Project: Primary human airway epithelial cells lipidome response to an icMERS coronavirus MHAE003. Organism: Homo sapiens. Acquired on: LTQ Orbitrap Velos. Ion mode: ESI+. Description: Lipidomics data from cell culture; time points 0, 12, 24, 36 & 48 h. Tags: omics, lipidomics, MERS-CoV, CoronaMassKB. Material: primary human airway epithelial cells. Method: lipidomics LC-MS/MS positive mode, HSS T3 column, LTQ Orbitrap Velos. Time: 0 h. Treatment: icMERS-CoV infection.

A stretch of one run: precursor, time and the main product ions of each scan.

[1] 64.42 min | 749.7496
{"moz": [184.0985, 185.0783, 465.5510, 493.4838, 564.7167, 608.6899, 625.6906, 651.6935, 689.7935, 690.8418, 691.7501, 707.7239, 713.8472, 714.8960, 717.8717, 722.0651, 731.8315, 732.7789], "rel": [51, 16, 9, 9, 9, 20, 10, 12, 10, 6, 12, 9, 15, 8, 14, 10, 100, 26]}

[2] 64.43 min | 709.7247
{"moz": [454.4200, 583.7036, 603.4335, 604.7913, 622.7994, 633.8297, 646.6888, 649.7015, 651.3148, 651.9564, 653.5845, 654.7081, 663.8740, 664.6448, 674.8151, 691.1763, 691.8771, 692.8649], "rel": [4, 4, 3, 25, 58, 17, 5, 4, 12, 8, 100, 8, 3, 19, 10, 17, 43, 48]}

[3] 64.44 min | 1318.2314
{"moz": [577.6653, 713.2579, 714.7059, 733.7753, 756.9869, 925.9377, 980.1407, 984.1299, 1062.5289, 1258.2070, 1260.2844, 1264.4441, 1273.2992, 1283.3801, 1286.5149, 1288.6139, 1300.2812, 1301.5930], "rel": [16, 34, 14, 15, 16, 19, 31, 19, 18, 19, 20, 36, 28, 15, 15, 17, 100, 27]}

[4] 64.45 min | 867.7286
{"moz": [184.0882, 208.0161, 497.6613, 498.7260, 660.8159, 682.7201, 683.7563, 684.8116, 726.9164, 780.6982, 806.8641, 807.8578, 808.8046, 809.8179, 824.8149, 848.9633, 849.9028, 850.6348], "rel": [90, 3, 19, 4, 3, 4, 5, 7, 8, 4, 7, 89, 100, 3, 4, 3, 42, 4]}

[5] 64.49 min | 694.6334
{"moz": [341.4149, 439.5336, 606.9254, 618.7859, 631.8653, 635.2164, 636.7299, 637.7020, 638.6891, 647.6536, 648.8639, 649.8190, 658.8349, 659.7331, 662.7846, 675.8187, 676.8000, 677.7840], "rel": [3, 3, 6, 5, 7, 3, 5, 3, 4, 2, 4, 3, 13, 26, 3, 52, 100, 40]}

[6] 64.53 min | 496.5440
{"moz": [478.6610, 479.7437], "rel": [100, 32]}

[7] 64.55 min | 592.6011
{"moz": [95.0856, 97.0648, 97.1014, 109.1011, 111.1171, 121.1005, 123.1165, 137.1324, 149.1335, 265.2529, 266.2836, 293.2884, 295.2965, 354.3719, 534.3568, 564.6078, 574.5924, 592.5944], "rel": [14, 6, 8, 13, 7, 3, 9, 4, 3, 12, 4, 3, 5, 3, 4, 100, 7, 55]}

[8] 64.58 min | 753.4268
{"moz": [340.0007, 361.4077, 379.3887, 380.2444, 390.3659, 697.6639, 734.7266, 735.8030, 736.4937], "rel": [19, 36, 100, 2, 3, 16, 6, 13, 33]}

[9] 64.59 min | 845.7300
{"moz": [184.0524, 185.0566, 186.0218, 659.8604, 660.7169, 826.9099, 827.9064], "rel": [100, 19, 7, 3, 38, 2, 15]}

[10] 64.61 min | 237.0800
{"moz": [116.9680, 134.9784, 152.9891, 195.0360, 237.0831], "rel": [49, 7, 2, 100, 13]}

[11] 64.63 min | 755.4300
{"moz": [250.1885, 340.1718, 341.0733, 342.1467, 363.3634, 364.2603, 365.3170, 390.3794, 392.3987, 393.3838, 394.0177, 473.4412, 624.9178, 698.7643, 736.5945, 737.2233, 738.3127], "rel": [3, 17, 10, 15, 26, 8, 8, 2, 9, 9, 3, 3, 7, 7, 10, 6, 100]}

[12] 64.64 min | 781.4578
{"moz": [109.1018, 146.9817, 164.0082, 292.2991, 391.3228, 392.3228, 598.4944, 634.6502, 635.6524, 656.6310, 657.6346, 738.5341], "rel": [2, 83, 5, 5, 2, 4, 2, 11, 8, 100, 86, 3]}

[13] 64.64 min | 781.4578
{"moz": [390.3044, 391.4169, 656.7312, 657.7437, 664.8239, 683.6887, 721.5811, 722.6067, 737.7770, 738.7557, 762.9993, 763.8623], "rel": [6, 5, 100, 61, 2, 3, 6, 3, 5, 4, 2, 4]}

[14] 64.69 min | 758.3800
{"moz": [184.0732, 364.2610, 367.3207, 395.3517, 758.3829], "rel": [100, 2, 8, 13, 53]}

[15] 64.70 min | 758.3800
{"moz": [184.0918, 281.1531, 364.3271, 365.2849, 367.4154, 381.6646, 390.3534, 392.3549, 393.4008, 395.4407, 420.4506, 429.2999, 503.2998, 617.7606, 640.8243, 739.8796, 740.7972, 741.7319], "rel": [100, 6, 63, 5, 8, 5, 8, 42, 4, 24, 6, 4, 5, 7, 7, 14, 28, 4]}

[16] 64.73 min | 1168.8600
{"moz": [512.4851, 538.7402, 556.5190, 559.4437, 580.5290, 582.5740, 583.6198, 664.8198, 682.7943, 806.8160, 825.7421, 830.7987, 912.8177, 934.0657, 1119.1719, 1128.6515, 1151.0828, 1151.9701], "rel": [20, 27, 28, 22, 24, 32, 31, 19, 29, 24, 18, 39, 18, 20, 21, 26, 100, 23]}

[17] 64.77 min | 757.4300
{"moz": [184.0477, 342.1013, 361.4184, 363.4280, 364.3876, 365.3622, 379.4510, 380.4427, 381.4670, 390.3157, 391.3066, 392.3406, 393.3420, 616.8199, 697.7391, 739.3037, 739.9045, 740.5723], "rel": [12, 20, 12, 25, 16, 19, 16, 44, 100, 11, 21, 20, 25, 11, 11, 53, 59, 62]}

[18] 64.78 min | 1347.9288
{"moz": [538.5511, 693.8188, 723.5097, 735.5232, 747.9395, 752.9370, 771.6813, 798.5807, 824.5619, 918.7841, 990.0900, 1109.8082, 1251.6495, 1285.4688, 1287.4757, 1312.4474, 1315.2268, 1330.4838], "rel": [23, 32, 27, 37, 30, 21, 28, 44, 29, 38, 24, 40, 52, 21, 28, 26, 37, 100]}

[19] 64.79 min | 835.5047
{"moz": [146.9821, 184.0732, 185.0770, 186.0776, 252.2684, 264.2685, 265.2719, 278.2834, 280.2994, 282.2798, 292.3001, 293.3034, 310.3100, 652.6000, 655.6553, 657.6757, 748.4930, 776.5935], "rel": [12, 44, 7, 7, 10, 96, 45, 8, 9, 8, 78, 46, 6, 100, 5, 11, 25, 47]}

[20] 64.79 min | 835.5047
{"moz": [264.2833, 265.2552, 292.2791, 293.3491, 643.7539, 654.7086, 655.7449, 656.8148, 657.8840, 672.7738, 673.7913, 748.6348, 776.7180, 777.5702, 779.8346, 792.6334, 816.8372, 817.8746], "rel": [22, 9, 16, 9, 4, 55, 73, 9, 11, 17, 21, 15, 100, 6, 6, 5, 6, 10]}

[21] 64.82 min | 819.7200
{"moz": [184.0636, 185.0836, 186.0853, 634.6694, 801.8466], "rel": [100, 28, 10, 10, 16]}

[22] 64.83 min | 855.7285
{"moz": [184.0139, 713.7264, 714.7606, 715.4672, 795.6969, 796.8223, 837.1429, 837.9027, 838.8186], "rel": [63, 5, 100, 4, 2, 30, 3, 28, 3]}

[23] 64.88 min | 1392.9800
{"moz": [347.0790, 575.6187, 784.5068, 799.5337, 816.6918, 817.7374, 818.7529, 819.5319, 843.4386, 846.5795, 853.6930, 854.6691, 871.8030, 872.6833, 1101.6085, 1138.7755, 1357.2450, 1374.7020], "rel": [18, 41, 24, 63, 14, 88, 94, 18, 19, 59, 38, 56, 28, 100, 21, 23, 17, 32]}

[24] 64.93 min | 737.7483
{"moz": [184.1257, 381.7332, 451.5355, 467.4802, 481.5642, 530.5847, 551.7098, 650.8246, 677.6447, 679.7631, 681.7013, 690.8975, 692.9763, 701.8042, 702.7581, 705.7489, 719.8331, 720.7468], "rel": [8, 8, 8, 10, 76, 10, 21, 16, 34, 19, 33, 13, 9, 31, 78, 8, 100, 63]}

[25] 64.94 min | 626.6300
{"moz": [95.0857, 266.2833, 267.2873, 268.2904, 284.2946, 285.2978, 286.3009, 301.3292, 302.3051, 303.3085, 340.3568, 341.3602, 342.3642, 590.6125, 608.6230], "rel": [3, 9, 12, 6, 16, 25, 9, 3, 3, 4, 3, 9, 4, 5, 100]}

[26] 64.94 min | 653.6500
{"moz": [266.2841, 267.2870, 268.2911, 284.2946, 285.2980, 286.3011, 303.3101, 304.3115, 324.3625, 340.3571, 352.3954, 368.3879, 617.6271, 633.6357, 634.6090, 634.7000, 635.6404, 635.7406], "rel": [5, 12, 7, 9, 21, 14, 3, 3, 3, 3, 3, 4, 6, 7, 5, 12, 100, 3]}

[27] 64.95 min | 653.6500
{"moz": [633.8636, 634.8896, 635.7888, 636.5807], "rel": [5, 15, 100, 6]}

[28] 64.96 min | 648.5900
{"moz": [264.3191, 618.7638, 629.8745, 630.7850, 631.7908], "rel": [3, 20, 2, 100, 3]}

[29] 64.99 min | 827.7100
{"moz": [184.0852, 184.9818, 515.5709, 571.6593, 573.6925, 575.6290, 599.6724, 641.7284, 647.8209, 686.2325, 686.8610, 767.8180, 768.8052, 769.7991, 783.9764, 809.1821, 809.8799, 810.9680], "rel": [100, 5, 4, 9, 5, 11, 8, 5, 11, 6, 32, 7, 17, 8, 6, 8, 86, 8]}

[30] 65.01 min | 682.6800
{"moz": [341.1194, 355.3014, 384.4706, 429.1649, 438.4938, 440.4977, 465.5187, 466.5354, 493.6894, 521.6583, 522.5907, 552.7637, 625.8738, 627.6592, 647.8759, 664.8501, 665.8058, 666.7560], "rel": [4, 4, 14, 22, 10, 6, 7, 18, 6, 7, 22, 100, 12, 15, 3, 24, 59, 17]}
